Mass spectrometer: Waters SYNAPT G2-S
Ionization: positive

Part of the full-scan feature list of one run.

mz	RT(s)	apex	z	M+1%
383.8839	23	1.0e5	-	-
279.1087	23	9.5e4	1	18
293.0883	23	7.5e4	1	19
383.7064	23	7.0e4	-	-
383.4811	23	6.3e4	1	5
256.1191	23	5.8e4	-	-
255.1118	23	5.2e4	-	-
466.9748	23	4.2e4	1	21
383.8585	23	3.7e4	1	18
365.0126	23	3.6e4	1	18
848.9890	23	3.4e4	1	38
383.4013	23	2.8e4	-	-
820.9568	23	2.4e4	1	38
383.5441	23	2.4e4	-	-
600.9896	23	2.3e4	2	52
91.0541	23	2.3e4	-	-
381.0074	23	2.2e4	1	27
288.2886	23	2.2e4	1	21
482.9469	23	2.2e4	1	21
123.0553	23	2.1e4	-	-
818.9562	23	1.9e4	1	35
450.9971	23	1.9e4	1	30
397.0018	23	1.8e4	1	21
104.0619	23	1.8e4	-	-
383.9947	23	1.7e4	-	-
241.1327	23	1.7e4	1	16
411.0173	23	1.6e4	1	21
210.9887	23	1.5e4	2	18
383.5132	23	1.5e4	-	-
689.0818	23	1.2e4	1	33
118.0650	23	1.2e4	-	-
864.9608	23	1.2e4	1	41
383.5947	23	1.2e4	-	-
508.9185	23	1.1e4	-	-
230.9656	23	1.1e4	-	-
180.0804	23	1.0e4	-	-
415.2095	23	9.9e3	1	28
384.2024	23	9.8e3	3	57
316.3194	23	9.6e3	1	24
203.0002	23	9.4e3	2	28
384.4357	23	9.1e3	-	-
218.9749	23	8.9e3	-	-
332.3293	23	8.5e3	1	34
77.0383	23	8.3e3	-	-
409.9822	23	8.1e3	-	-
119.0854	23	7.3e3	-	-
269.0912	23	7.3e3	-	-
253.0961	23	7.1e3	-	-
199.0984	23	7.1e3	-	-
377.1620	23	7.1e3	-	-
211.4636	23	6.9e3	-	-
472.9178	23	6.7e3	-	-
277.1785	23	6.7e3	-	-
384.2941	23	6.6e3	-	-
259.9677	23	6.4e3	-	-
399.0175	23	6.4e3	-	-
667.1010	23	6.2e3	1	47
385.2022	23	6.0e3	-	-
106.0285	23	5.7e3	-	-
378.9915	23	5.7e3	-	-
384.7751	23	5.7e3	-	-
339.0931	23	5.6e3	-	-
219.1739	23	5.1e3	-	-
107.0489	23	5.1e3	-	-
384.2296	23	5.0e3	-	-
194.9846	23	4.9e3	-	-
239.1167	23	4.8e3	-	-
384.3486	23	4.7e3	-	-
480.9523	23	4.7e3	-	-
440.8926	23	4.6e3	-	-
436.9419	23	4.6e3	-	-
410.9825	23	4.6e3	-	-
369.0372	23	4.5e3	-	-
384.1878	23	4.5e3	-	-
237.1015	23	4.5e3	-	-
285.0854	23	4.4e3	-	-
285.2413	23	4.3e3	-	-
534.9605	23	4.2e3	-	-
216.9499	23	4.0e3	-	-
238.1083	23	4.0e3	-	-
723.0940	23	3.9e3	-	-
149.0595	23	3.9e3	-	-
363.2119	23	3.8e3	-	-
295.1003	23	3.7e3	-	-
388.0302	23	3.6e3	-	-
538.0427	23	3.6e3	-	-
369.0074	23	3.5e3	-	-
311.1648	23	3.5e3	-	-
224.0935	23	3.4e3	-	-
205.1217	23	3.4e3	-	-
527.0427	23	3.4e3	-	-
291.0715	23	3.4e3	-	-
438.9421	23	3.4e3	-	-
301.1391	23	3.3e3	-	-
350.9972	23	3.2e3	-	-
645.1495	23	3.1e3	-	-
405.8644	23	3.1e3	-	-
596.9286	23	3.1e3	-	-
405.7733	23	3.1e3	-	-
100.9567	23	3.0e3	-	-
225.1007	23	3.0e3	-	-
825.9530	23	3.0e3	-	-
393.1341	23	3.0e3	-	-
217.9579	23	2.9e3	-	-
474.9160	23	2.9e3	-	-
118.0411	23	2.9e3	-	-
329.0493	23	2.8e3	-	-
770.0438	23	2.8e3	-	-
263.1356	23	2.8e3	-	-
78.0336	23	2.7e3	-	-
223.5134	23	2.7e3	-	-
355.2815	23	2.6e3	-	-
444.9972	23	2.6e3	-	-
384.6448	23	2.4e3	-	-
232.9446	23	2.4e3	-	-
93.0570	23	2.3e3	-	-
121.0644	23	2.3e3	-	-
78.0460	23	2.3e3	-	-
395.2750	23	2.2e3	-	-
146.0206	23	2.2e3	-	-
291.1936	23	2.2e3	-	-
405.2560	23	2.2e3	-	-
167.9933	23	2.1e3	-	-
296.1968	23	2.1e3	-	-
390.1414	23	2.1e3	-	-
246.8614	23	2.0e3	-	-
405.7585	23	2.0e3	-	-
203.9994	23	1.9e3	-	-
203.1059	23	1.8e3	-	-
313.2724	24	9.5e4	1	21
341.3034	24	5.5e4	1	24
119.0490	24	5.0e4	1	16
383.7312	24	4.8e4	1	12
854.9330	24	4.6e4	1	38
593.0034	24	3.9e4	2	47
637.3011	24	3.7e4	1	39
437.1908	24	3.5e4	1	29
383.7783	24	2.9e4	-	-
383.9655	24	2.8e4	-	-
383.7191	24	2.6e4	3	91
383.4553	24	2.4e4	-	-
353.2645	24	1.9e4	1	24
453.1648	24	1.7e4	1	27
105.0697	24	1.5e4	-	-
315.1916	24	1.4e4	-	-
401.9958	24	1.4e4	2	41
415.2337	24	1.2e4	1	25
444.9440	24	1.1e4	1	22
659.2826	24	9.5e3	1	35
203.4772	24	9.0e3	-	-
195.4883	24	8.4e3	2	32
384.7421	24	7.9e3	-	-
384.3620	24	7.2e3	-	-
833.0121	24	7.1e3	-	-
166.0822	24	7.0e3	-	-
384.7014	24	7.0e3	-	-
590.0747	24	6.8e3	-	-
244.2627	24	6.5e3	-	-
133.0647	24	6.2e3	-	-
530.0547	24	5.8e3	2	42
394.0071	24	5.8e3	-	-
434.9570	24	5.8e3	-	-
384.5557	24	5.5e3	-	-
103.0542	24	5.4e3	-	-
399.2572	24	5.3e3	-	-
271.2622	24	5.2e3	-	-
599.9927	24	4.9e3	-	-
422.9776	24	4.5e3	-	-
191.1428	24	4.5e3	-	-
729.0371	24	4.4e3	-	-
432.9630	24	4.3e3	-	-
337.0777	24	4.2e3	-	-
292.2018	24	4.0e3	-	-
384.4732	24	3.7e3	-	-
364.2706	24	3.6e3	-	-
350.2564	24	3.6e3	-	-
79.0539	24	3.4e3	-	-
612.0556	24	3.4e3	-	-
852.9348	24	3.3e3	-	-
309.2031	24	3.3e3	-	-
175.0875	24	3.3e3	-	-
352.1918	24	3.2e3	-	-
376.1257	24	3.1e3	-	-
202.9735	24	3.1e3	-	-
184.0755	24	3.0e3	-	-
323.0407	24	2.9e3	-	-
177.0879	24	2.9e3	-	-
412.0376	24	2.9e3	-	-
244.9447	24	2.8e3	-	-
413.2313	24	2.7e3	-	-
826.9533	24	2.7e3	-	-
347.1818	24	2.7e3	-	-
338.1277	24	2.6e3	-	-
262.9553	24	2.6e3	-	-
405.7264	24	2.6e3	-	-
168.0800	24	2.4e3	-	-
299.2941	24	2.4e3	-	-
327.2877	24	2.4e3	-	-
400.2589	24	2.4e3	-	-
219.9939	24	2.4e3	-	-
